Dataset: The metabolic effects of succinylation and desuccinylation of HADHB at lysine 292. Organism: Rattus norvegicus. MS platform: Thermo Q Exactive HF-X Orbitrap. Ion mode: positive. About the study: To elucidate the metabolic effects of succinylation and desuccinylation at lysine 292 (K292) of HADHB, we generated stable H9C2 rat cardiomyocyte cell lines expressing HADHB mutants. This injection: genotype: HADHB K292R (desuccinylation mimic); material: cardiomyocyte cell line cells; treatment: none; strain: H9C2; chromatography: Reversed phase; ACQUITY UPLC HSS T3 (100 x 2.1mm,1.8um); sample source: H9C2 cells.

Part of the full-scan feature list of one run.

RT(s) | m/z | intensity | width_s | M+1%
399 | 706.5365 | 6.3e7 | 37 | 40
399 | 782.5720 | 6.2e7 | 25 | 51
399 | 784.5856 | 5.4e7 | 24 | 49
399 | 808.5848 | 4.4e7 | 37 | 52
399 | 756.5532 | 1.8e7 | 23 | 44
399 | 780.5515 | 1.2e7 | 25 | 45
399 | 716.5680 | 1.1e7 | 22 | -
400 | 223.0639 | 1.7e7 | 4 | -
400 | 297.0825 | 1.1e7 | 4 | -
402 | 217.1592 | 1.4e8 | 5 | 17
402 | 200.2009 | 2.6e7 | 4 | -
402 | 137.0961 | 1.0e7 | 5 | -
403 | 403.3608 | 4.9e9 | 7 | 25
403 | 400.3428 | 7.6e7 | 7 | 30
403 | 100.8379 | 4.5e7 | 7 | -
403 | 528.3090 | 3.3e7 | 8 | 25
403 | 100.8418 | 3.2e7 | 7 | -
403 | 101.0885 | 1.1e7 | 7 | -
403 | 508.3394 | 1.0e7 | 7 | -
404 | 199.1688 | 1.0e8 | 5 | 12
404 | 805.7177 | 2.9e7 | 5 | 51
404 | 349.2568 | 2.8e7 | 5 | 22
404 | 341.2683 | 2.0e7 | 7 | 21
404 | 570.3576 | 1.4e7 | 8 | 35
404 | 371.2394 | 1.3e7 | 5 | -
404 | 305.2316 | 1.2e7 | 4 | -
405 | 366.2858 | 4.3e7 | 5 | 29
405 | 410.3108 | 4.2e7 | 6 | 22
405 | 415.2679 | 1.2e7 | 4 | -
405 | 454.3388 | 1.2e7 | 4 | 31
405 | 277.2362 | 2.3e7 | 5 | -
405 | 294.2635 | 2.0e7 | 5 | 19
406 | 382.3152 | 1.9e8 | 5 | 21
406 | 338.2899 | 1.3e8 | 5 | 22
406 | 426.3432 | 1.0e8 | 5 | 22
406 | 321.2636 | 8.9e7 | 5 | -
406 | 276.1589 | 4.7e7 | 5 | 19
406 | 470.3671 | 4.1e7 | 5 | 26
406 | 365.2908 | 3.8e7 | 5 | -
406 | 291.1960 | 3.2e7 | 5 | 23
406 | 387.2698 | 3.0e7 | 5 | -
406 | 343.2467 | 2.7e7 | 5 | 22
406 | 431.2959 | 1.8e7 | 5 | 30
406 | 514.3938 | 1.7e7 | 5 | 30
406 | 350.2890 | 1.4e7 | 9 | 23
406 | 409.3179 | 1.3e7 | 5 | -
406 | 403.2442 | 1.0e7 | 5 | -
407 | 526.5276 | 2.2e8 | 5 | -
407 | 527.5342 | 1.5e8 | 5 | 24
407 | 525.5237 | 1.5e8 | 5 | -
407 | 524.5163 | 5.0e7 | 5 | -
407 | 523.5101 | 1.4e7 | 5 | -
407 | 394.3147 | 1.2e7 | 9 | -
408 | 83.0610 | 4.7e7 | 9 | -
408 | 321.1711 | 1.9e7 | 4 | -
408 | 454.2926 | 1.9e7 | 5 | 29
408 | 145.0648 | 1.3e7 | 6 | -
409 | 496.3413 | 2.8e8 | 5 | 26
409 | 546.3563 | 1.0e7 | 5 | 32
411 | 426.3604 | 2.1e7 | 4 | 35
412 | 806.5644 | 1.3e7 | 38 | -
413 | 761.5832 | 4.6e7 | 17 | -
413 | 249.1851 | 2.6e7 | 4 | 17
414 | 349.2573 | 2.0e7 | 5 | 20
414 | 235.1695 | 1.5e7 | 4 | -
414 | 480.3074 | 1.2e7 | 10 | 29
416 | 522.3567 | 9.5e7 | 5 | 30
416 | 438.2988 | 4.0e7 | 4 | 24
416 | 366.2860 | 2.9e7 | 6 | 20
416 | 410.3107 | 2.8e7 | 6 | -
416 | 454.3391 | 1.1e7 | 5 | -
416 | 701.5567 | 1.0e7 | 5 | -
417 | 480.3455 | 2.1e7 | 4 | 27
417 | 291.2524 | 1.0e9 | 3 | 17
417 | 308.2789 | 8.0e8 | 2 | 18
417 | 313.2345 | 1.4e8 | 2 | 23
417 | 572.4391 | 6.7e7 | 2 | 34
417 | 247.2270 | 5.4e7 | 4 | -
417 | 329.2094 | 3.7e7 | 3 | -
417 | 151.0966 | 3.7e7 | 3 | -
417 | 616.4645 | 3.1e7 | 3 | -
417 | 336.3083 | 1.0e7 | 7 | -
418 | 484.3830 | 4.2e8 | 7 | 25
418 | 528.4134 | 1.5e8 | 4 | 30
418 | 467.3579 | 2.8e7 | 6 | 25
418 | 533.3642 | 2.2e7 | 5 | 24
418 | 133.0859 | 1.1e7 | 7 | -
418 | 130.0862 | 1.0e7 | 5 | -
419 | 335.2779 | 1.3e9 | 8 | 21
419 | 379.3039 | 6.9e8 | 7 | 24
419 | 423.3314 | 1.7e8 | 7 | 22
419 | 489.3414 | 8.2e7 | 7 | 23
419 | 195.1233 | 2.9e7 | 9 | 19
419 | 83.8178 | 1.0e7 | 8 | -
420 | 401.2862 | 5.1e8 | 7 | 22
420 | 445.3120 | 2.7e8 | 7 | 26
420 | 357.2605 | 2.6e8 | 10 | 20
420 | 417.2592 | 1.0e8 | 10 | 23
420 | 373.2357 | 7.6e7 | 11 | 17
420 | 461.2895 | 5.0e7 | 10 | 26
